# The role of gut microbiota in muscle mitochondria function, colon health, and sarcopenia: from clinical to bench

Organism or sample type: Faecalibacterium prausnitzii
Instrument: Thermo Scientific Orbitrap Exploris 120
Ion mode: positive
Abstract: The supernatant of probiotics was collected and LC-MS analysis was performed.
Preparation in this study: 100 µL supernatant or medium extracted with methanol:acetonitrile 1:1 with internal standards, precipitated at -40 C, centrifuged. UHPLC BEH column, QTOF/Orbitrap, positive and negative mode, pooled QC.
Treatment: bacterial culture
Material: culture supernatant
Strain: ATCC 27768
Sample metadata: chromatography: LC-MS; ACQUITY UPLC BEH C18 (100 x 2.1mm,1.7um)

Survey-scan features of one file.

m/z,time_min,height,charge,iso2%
618.3,3.71,2.4e5,-,-
835.4,3.72,3.2e6,1,-
301.1,3.72,2.1e6,1,-
589.4,3.72,1.3e6,-,-
231.1,3.72,1.3e6,-,-
268.2,3.72,1.0e6,-,-
228.2,3.72,9.3e5,-,-
225.1,3.72,9.0e5,-,-
401.2,3.72,8.5e5,-,-
570.4,3.72,8.0e5,-,-
112.1,3.72,7.5e5,-,-
449.3,3.72,7.2e5,-,-
842.4,3.72,6.4e5,1,-
1046.5,3.72,5.6e5,-,-
888.5,3.72,5.0e5,-,-
538.3,3.72,4.4e5,-,-
1082.5,3.72,3.8e5,1,-
1026.0,3.72,3.7e5,-,-
483.2,3.72,3.4e5,-,-
584.4,3.72,3.3e5,-,-
339.1,3.72,3.1e5,-,-
90.4,3.72,3.0e5,-,-
759.4,3.72,3.0e5,-,-
469.2,3.72,2.6e5,-,-
472.2,3.73,3.0e6,1,-
274.2,3.73,2.5e6,-,-
423.2,3.73,2.4e6,-,-
690.7,3.73,2.1e6,1,-
1035.5,3.73,1.7e6,1,-
691.0,3.73,1.6e6,-,-
613.1,3.73,1.5e6,-,-
661.3,3.73,1.4e6,1,-
346.2,3.73,1.2e6,-,-
650.4,3.73,1.1e6,1,-
650.9,3.73,1.0e6,-,-
416.2,3.73,9.2e5,-,-
491.2,3.73,8.8e5,-,-
387.2,3.73,7.3e5,-,-
840.4,3.73,6.3e5,-,-
672.4,3.73,6.1e5,-,-
494.2,3.73,5.5e5,-,-
683.3,3.73,5.5e5,-,-
1046.0,3.73,4.1e5,1,-
171.1,3.73,3.8e5,-,-
830.4,3.73,2.9e5,-,-
695.4,3.73,2.8e5,-,-
579.9,3.73,2.8e5,-,-
626.9,3.73,2.7e5,-,-
252.1,3.73,2.2e5,-,-
721.4,3.73,2.1e5,-,-
300.1,3.73,1.9e5,-,-
173.1,3.74,2.6e6,-,-
230.1,3.74,2.6e6,-,-
568.3,3.74,2.3e6,1,-
691.4,3.74,2.2e6,1,-
614.4,3.74,1.2e6,-,-
773.4,3.74,1.1e6,-,-
72.1,3.74,9.3e5,-,-
402.2,3.74,7.3e5,-,-
557.3,3.74,6.6e5,-,-
791.4,3.74,6.5e5,1,-
624.8,3.74,6.2e5,1,-
294.2,3.74,5.6e5,-,-
743.4,3.74,5.5e5,-,-
702.9,3.74,4.6e5,-,-
728.4,3.74,3.2e5,-,-
782.4,3.74,2.7e5,-,-
754.9,3.74,2.5e5,-,-
1094.1,3.74,2.5e5,-,-
570.2,3.75,1.4e6,-,-
227.1,3.75,9.3e5,-,-
890.4,3.75,8.8e5,1,-
760.4,3.75,6.6e5,1,22
990.5,3.75,5.3e5,-,-
991.0,3.75,4.7e5,-,-
747.4,3.75,4.1e5,-,-
224.1,3.75,2.5e5,-,-
590.1,3.76,2.2e6,-,-
770.3,3.76,1.1e6,1,-
335.2,3.76,1.0e6,-,-
648.3,3.76,7.5e5,-,-
223.6,3.76,6.5e5,-,-
983.5,3.76,5.0e5,-,-
902.4,3.76,4.2e5,-,-
676.4,3.76,2.0e5,-,-
83.2,3.78,3.1e6,-,-
552.2,3.78,3.1e6,1,-
463.2,3.78,2.6e6,-,-
373.2,3.78,1.7e6,-,-
343.1,3.78,1.5e6,-,-
374.7,3.78,1.5e6,-,-
462.2,3.78,1.4e6,-,-
548.2,3.78,1.3e6,-,-
83.3,3.78,1.2e6,-,-
428.3,3.78,9.3e5,-,-
556.3,3.78,9.0e5,-,-
421.2,3.78,7.0e5,-,-
356.1,3.78,5.6e5,-,-
212.1,3.78,5.2e5,-,-
766.4,3.78,4.3e5,-,-
379.1,3.78,3.9e5,-,-
984.0,3.78,3.8e5,-,-
659.3,3.79,2.2e6,1,-
331.2,3.79,1.7e6,-,-
613.3,3.79,1.4e6,-,-
632.8,3.79,8.5e5,-,-
495.2,3.79,4.1e5,-,-
566.3,3.79,2.5e5,-,-
296.1,3.80,2.4e6,-,-
622.2,3.80,1.9e6,-,-
885.4,3.80,1.7e6,1,17
734.9,3.80,1.4e6,-,-
184.1,3.80,1.1e6,-,-
504.2,3.80,7.0e5,-,-
649.3,3.80,5.3e5,-,-
787.4,3.80,5.0e5,-,-
369.1,3.80,3.3e5,-,-
416.3,3.80,3.0e5,-,-
616.3,3.80,2.6e5,-,-
680.0,3.81,2.5e6,-,-
926.0,3.81,2.4e6,1,-
645.3,3.81,2.0e6,1,-
680.3,3.81,1.7e6,-,-
652.8,3.81,1.3e6,-,-
125.0,3.81,9.5e5,-,-
537.2,3.81,9.0e5,-,-
735.4,3.81,8.7e5,-,-
653.3,3.81,6.7e5,1,-
71.3,3.81,6.7e5,-,-
658.3,3.81,6.2e5,-,-
188.2,3.81,4.1e5,-,-
113.1,3.81,4.0e5,-,-
937.5,3.81,3.9e5,-,-
543.3,3.82,2.9e6,-,-
926.5,3.82,2.5e6,1,-
679.7,3.82,2.4e6,1,-
330.1,3.82,1.8e6,-,-
403.2,3.82,1.7e6,1,-
574.3,3.82,1.4e6,-,-
547.3,3.82,1.3e6,-,-
85.0,3.82,9.3e5,-,-
542.2,3.82,9.2e5,-,-
1030.5,3.82,7.3e5,1,-
1030.0,3.82,7.0e5,1,-
488.3,3.82,6.7e5,-,-
127.0,3.82,4.7e5,-,-
545.7,3.82,4.6e5,-,-
275.2,3.82,4.6e5,-,-
106.1,3.82,4.0e5,-,-
412.2,3.82,3.6e5,-,-
937.0,3.82,3.5e5,-,-
384.2,3.83,2.8e6,1,-
707.2,3.83,2.2e6,-,-
443.7,3.83,1.4e6,-,-
145.0,3.83,1.3e6,-,-
647.3,3.83,1.2e6,-,-
458.2,3.83,8.9e5,-,-
405.2,3.83,8.1e5,-,-
163.1,3.83,7.8e5,-,-
391.2,3.83,7.6e5,-,-
302.2,3.83,7.4e5,-,-
825.4,3.83,6.1e5,-,-
871.5,3.83,4.9e5,-,-
315.1,3.83,3.3e5,-,-
617.7,3.83,3.2e5,-,-
702.3,3.83,2.7e5,-,-
299.1,3.83,2.0e5,-,-
435.2,3.84,2.6e6,1,-
374.2,3.84,2.0e6,-,-
600.2,3.84,1.6e6,-,-
1056.6,3.84,1.4e6,1,-
450.3,3.84,1.1e6,-,-
342.1,3.84,1.1e6,-,-
780.5,3.84,1.1e6,-,-
444.3,3.84,9.5e5,-,-
370.2,3.84,9.3e5,-,-
283.1,3.84,8.8e5,-,-
381.1,3.84,8.4e5,-,-
551.3,3.84,6.3e5,-,-
623.2,3.84,5.9e5,-,-
861.4,3.84,4.7e5,-,-
241.1,3.84,4.3e5,-,-
606.3,3.84,3.4e5,-,-
304.2,3.85,2.8e6,-,-
274.2,3.85,2.5e6,-,-
331.2,3.85,2.3e6,-,-
303.2,3.85,2.3e6,-,-
203.1,3.85,2.2e6,-,-
409.2,3.85,1.9e6,-,-
837.4,3.85,1.9e6,1,18
198.1,3.85,1.6e6,-,-
475.2,3.85,1.5e6,-,-
307.1,3.85,1.5e6,-,-
457.3,3.85,1.3e6,-,-
652.3,3.85,1.2e6,-,-
687.3,3.85,1.1e6,-,-
826.5,3.85,1.1e6,1,-
671.3,3.85,1.0e6,-,-
500.3,3.85,1.0e6,-,-
238.0,3.85,9.7e5,-,-
